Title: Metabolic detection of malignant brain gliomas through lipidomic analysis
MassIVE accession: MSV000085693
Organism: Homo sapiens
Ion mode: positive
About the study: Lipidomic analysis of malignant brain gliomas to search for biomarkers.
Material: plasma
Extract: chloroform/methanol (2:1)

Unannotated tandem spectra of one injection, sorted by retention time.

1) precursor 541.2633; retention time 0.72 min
80.949(21)
82.946(9)
89.060(20)
95.016(7)
96.922(49)
98.920(19)
112.896(202)
114.893(120)
116.892(7)
134.019(6)
147.048(9)
191.041(7)
191.077(23)
192.042(8)
288.770(8)
290.765(7)
306.740(17)
541.262(999)

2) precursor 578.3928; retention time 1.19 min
86.097(134)
104.108(41)
125.000(68)
184.074(999)
185.077(34)
520.341(231)
521.344(44)

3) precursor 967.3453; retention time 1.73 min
184.074(200)
199.077(82)
225.055(245)
243.065(220)
261.078(63)
269.046(111)
287.055(470)
305.067(186)
331.045(999)
332.047(46)
349.057(61)
581.240(48)
637.306(74)
967.344(307)

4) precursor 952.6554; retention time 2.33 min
86.097(56)
89.060(33)
125.000(33)
147.048(40)
184.074(321)
284.332(999)
285.335(140)

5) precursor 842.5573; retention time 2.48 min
60.082(32)
86.097(181)
95.017(45)
104.108(49)
125.000(111)
147.047(42)
184.074(999)
185.078(34)
842.553(156)

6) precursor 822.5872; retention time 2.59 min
60.082(33)
86.097(165)
125.000(89)
184.074(999)
185.077(33)
650.441(30)
822.586(123)

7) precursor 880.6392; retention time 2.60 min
86.097(154)
125.000(73)
184.074(999)
185.077(41)
822.587(125)
823.591(43)

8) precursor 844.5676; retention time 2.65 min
60.082(33)
67.055(32)
71.074(41)
86.097(445)
104.108(35)
125.000(108)
146.982(79)
184.074(999)
185.078(48)
661.502(753)
662.506(214)
785.493(198)
786.493(66)
844.567(616)

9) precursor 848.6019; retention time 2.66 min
60.082(39)
86.097(186)
125.000(102)
184.074(999)
185.077(55)

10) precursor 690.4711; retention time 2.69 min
59.061(31)
86.097(201)
125.000(99)
184.074(999)
185.077(32)
690.473(165)

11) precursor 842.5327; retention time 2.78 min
60.082(33)
86.097(210)
125.000(104)
184.074(999)
185.077(54)
659.487(65)
842.538(128)

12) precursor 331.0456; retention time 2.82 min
56.966(330)
72.960(65)
109.992(66)
125.108(69)
142.018(70)
144.033(63)
164.023(109)
172.028(51)
181.065(82)
183.044(53)
199.076(154)
200.023(48)
201.056(69)
217.086(67)
225.055(474)
231.065(48)
243.065(371)
261.076(113)
269.045(217)
287.055(770)
305.066(279)
331.045(999)

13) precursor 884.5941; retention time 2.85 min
86.097(158)
125.000(97)
184.074(999)
185.077(49)
826.538(122)
827.542(34)

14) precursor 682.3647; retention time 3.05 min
51.894(55)
59.061(999)
64.882(54)
103.069(67)
184.074(511)
186.073(74)
192.164(69)
196.203(67)
197.034(77)
315.080(487)
316.086(82)
337.024(84)
525.176(84)
581.242(143)
628.197(90)
637.305(430)
682.362(431)

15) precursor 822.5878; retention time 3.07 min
60.082(34)
86.097(162)
125.000(97)
184.074(999)
185.077(41)
822.584(101)

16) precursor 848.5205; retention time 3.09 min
60.082(38)
86.097(252)
95.017(31)
125.000(94)
146.982(53)
184.074(999)
185.077(81)
629.475(143)
630.477(40)
753.466(33)
812.537(37)
848.523(108)

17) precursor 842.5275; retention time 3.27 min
86.097(203)
125.000(104)
184.074(999)
185.078(43)
842.540(75)

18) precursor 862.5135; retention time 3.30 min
60.082(31)
86.097(199)
125.000(101)
184.074(999)
185.077(42)
862.513(112)

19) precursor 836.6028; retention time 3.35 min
60.081(32)
86.097(184)
125.000(103)
184.074(999)
185.077(38)
836.607(82)

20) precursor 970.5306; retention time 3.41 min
86.097(215)
125.000(120)
184.074(999)
185.077(54)
970.529(164)

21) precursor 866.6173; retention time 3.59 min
86.097(178)
125.000(101)
184.074(999)
185.077(44)

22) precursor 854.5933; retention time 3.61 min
60.082(35)
86.097(196)
125.000(102)
184.074(999)
185.077(63)
804.553(49)

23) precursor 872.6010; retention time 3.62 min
71.074(33)
86.097(312)
89.060(49)
95.017(49)
125.000(99)
146.982(37)
147.047(61)
184.074(999)
185.078(59)
689.535(243)
690.538(68)
813.535(59)
872.605(212)

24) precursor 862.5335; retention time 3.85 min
60.082(37)
86.097(341)
89.060(34)
95.017(32)
125.000(96)
146.982(127)
184.074(999)
185.077(48)
543.403(77)
643.492(229)
644.494(79)
726.467(69)
767.483(43)
803.464(45)
826.559(57)
862.532(217)

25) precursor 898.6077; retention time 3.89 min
86.097(177)
125.000(90)
184.074(999)
185.077(39)
840.555(121)
841.560(37)

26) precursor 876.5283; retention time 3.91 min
86.097(195)
125.000(110)
184.074(999)
185.077(39)
876.526(121)

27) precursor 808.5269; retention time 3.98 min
60.082(38)
86.097(187)
125.000(106)
184.074(999)
185.077(40)
772.549(66)
808.525(67)

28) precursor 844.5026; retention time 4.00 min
60.082(35)
86.097(238)
125.000(88)
146.982(52)
184.074(999)
185.077(53)
661.480(90)
785.473(34)

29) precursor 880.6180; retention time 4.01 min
86.097(187)
125.000(96)
184.074(999)
185.077(55)
804.554(119)
805.559(44)

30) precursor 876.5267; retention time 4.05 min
86.097(227)
125.000(109)
184.074(999)
185.077(35)
657.505(46)
876.531(184)

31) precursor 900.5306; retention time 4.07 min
86.097(203)
125.000(116)
184.074(999)
185.077(52)
900.521(96)

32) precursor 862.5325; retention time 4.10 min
60.082(30)
86.097(240)
125.000(102)
146.982(53)
184.074(999)
185.077(40)
489.356(71)
643.491(103)
644.496(33)
804.577(65)
826.562(40)
862.521(75)

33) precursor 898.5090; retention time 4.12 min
71.074(31)
86.097(248)
125.000(99)
146.982(52)
184.074(999)
185.077(38)
643.493(114)
650.438(35)
840.557(89)
898.503(150)

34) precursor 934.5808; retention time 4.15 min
86.097(180)
125.000(105)
184.074(999)
185.077(42)
876.529(165)
877.531(56)

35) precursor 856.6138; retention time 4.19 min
60.082(32)
86.097(176)
125.000(90)
184.074(999)
185.077(44)
780.554(141)
781.558(48)

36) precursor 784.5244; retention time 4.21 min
60.082(32)
86.097(192)
125.000(113)
184.074(999)
185.077(67)
784.525(105)

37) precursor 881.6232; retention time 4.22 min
86.097(194)
125.000(101)
184.074(999)
185.077(101)
804.556(38)
805.558(39)

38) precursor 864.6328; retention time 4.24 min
60.082(33)
86.097(208)
125.000(101)
146.982(30)
184.074(999)
185.077(43)
796.546(38)
864.624(45)

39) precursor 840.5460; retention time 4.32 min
60.082(39)
86.097(209)
125.000(113)
184.074(999)
185.077(34)

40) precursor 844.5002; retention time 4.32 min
60.082(41)
86.097(203)
125.000(110)
184.074(999)
185.077(43)
844.500(93)

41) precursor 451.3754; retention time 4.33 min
59.061(460)
60.065(57)
81.071(21)
89.060(18)
95.086(15)
114.092(169)
184.073(16)
353.027(48)
451.376(999)

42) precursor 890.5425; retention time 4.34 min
86.097(179)
125.000(111)
184.074(999)
185.078(35)
890.546(139)

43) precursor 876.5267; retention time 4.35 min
86.097(189)
125.000(102)
184.073(999)
185.077(33)
876.529(154)

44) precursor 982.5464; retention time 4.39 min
86.097(206)
125.000(140)
184.074(999)
185.077(32)
982.550(200)

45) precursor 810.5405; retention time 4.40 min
60.082(37)
86.097(186)
125.000(94)
184.074(999)
810.542(133)

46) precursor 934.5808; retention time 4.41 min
86.097(183)
125.000(100)
184.074(999)
185.077(36)
876.529(205)
877.531(66)

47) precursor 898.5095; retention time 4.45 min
86.097(287)
125.000(84)
146.982(59)
184.074(999)
185.077(43)
643.491(171)
644.492(36)
898.503(210)

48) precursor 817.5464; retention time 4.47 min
86.097(123)
125.000(57)
161.096(32)
184.074(578)
185.077(37)
203.143(37)
217.159(113)
219.174(999)
220.178(95)
260.165(105)
346.176(68)
564.343(66)

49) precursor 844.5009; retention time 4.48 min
60.082(40)
86.097(230)
125.000(103)
184.074(999)
185.077(48)
661.480(47)
844.505(122)

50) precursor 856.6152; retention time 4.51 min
60.082(31)
86.097(185)
125.000(99)
184.074(999)
185.077(45)
780.554(108)
781.558(32)

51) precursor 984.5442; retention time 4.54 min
86.097(212)
125.000(134)
184.074(999)
185.077(46)
984.546(188)

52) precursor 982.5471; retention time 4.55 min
86.097(221)
125.000(135)
184.074(999)
185.077(38)
982.549(146)

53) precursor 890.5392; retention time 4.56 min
86.097(227)
125.000(105)
184.074(999)
185.077(44)
671.525(71)

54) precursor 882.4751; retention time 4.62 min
86.097(190)
125.000(105)
184.074(999)
185.077(55)
882.483(96)

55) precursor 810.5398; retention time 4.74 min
60.082(35)
86.097(166)
125.000(99)
184.074(999)
185.077(33)
810.542(125)

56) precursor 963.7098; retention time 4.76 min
86.097(106)
125.000(52)
127.112(101)
184.074(416)
327.253(184)
349.235(110)
493.350(999)
494.353(176)

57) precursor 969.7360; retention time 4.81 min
86.097(190)
109.102(35)
125.000(94)
127.112(100)
184.074(745)
185.077(36)
327.253(157)
349.235(130)
493.351(999)
494.354(164)
499.376(268)
500.380(57)

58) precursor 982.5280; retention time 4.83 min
86.097(216)
125.000(128)
184.074(999)
185.077(56)
982.532(162)

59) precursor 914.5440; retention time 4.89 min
86.097(194)
125.000(102)
184.074(999)
185.077(37)
846.546(35)
878.567(67)
914.537(48)

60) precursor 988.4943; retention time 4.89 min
86.097(204)
125.000(132)
184.074(999)
185.077(52)
988.496(190)

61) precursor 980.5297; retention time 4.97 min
86.097(220)
125.000(134)
184.074(999)
185.077(41)
980.532(169)

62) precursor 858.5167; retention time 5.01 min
60.082(32)
86.097(226)
125.000(112)
184.074(999)
185.077(38)
822.542(57)
858.518(70)

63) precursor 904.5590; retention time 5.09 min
86.097(184)
125.000(106)
184.074(999)
185.077(38)
904.565(160)
